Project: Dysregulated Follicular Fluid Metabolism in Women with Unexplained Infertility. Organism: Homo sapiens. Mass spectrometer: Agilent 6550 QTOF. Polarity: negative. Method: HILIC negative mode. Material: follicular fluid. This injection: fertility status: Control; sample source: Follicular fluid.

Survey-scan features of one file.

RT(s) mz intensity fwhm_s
343 104.9508 2.7e3 18
351 448.2987 3.8e3 8
352 232.0540 2.6e3 11
353 164.0675 5.8e3 11
356 130.0837 3.5e3 10
357 619.2790 2.5e3 9
358 175.0393 5.2e4 11
358 257.0644 2.5e3 11
358 202.0493 2.2e3 9
361 128.0065 2.3e3 18
362 203.0783 2.8e3 8
364 396.1167 2.0e4 9
364 178.0467 1.5e4 9
366 397.1645 6.3e3 19
366 224.0572 4.2e3 9
370 354.0548 3.5e3 26
370 277.0681 2.6e3 23
371 367.0993 3.1e4 10
371 366.1026 7.6e3 10
373 611.1351 4.6e3 25
374 291.0849 3.5e3 10
377 215.0684 8.1e3 8
377 103.0369 5.4e3 10
377 201.0530 2.2e3 11
380 263.0992 4.5e3 11
380 129.0162 2.0e3 31
381 364.0911 3.5e3 11
381 124.9881 2.5e3 11
384 215.0282 3.3e4 24
384 399.1069 4.4e3 29
384 388.1239 2.6e3 113
384 116.0686 2.5e3 11
387 173.0051 2.7e4 83
387 111.0056 1.6e4 83
391 169.0100 1.3e4 187
391 136.8880 5.1e3 267
391 154.9944 3.6e3 65
393 134.8908 1.4e4 261
393 153.8644 6.0e3 135
393 125.0210 4.5e3 146
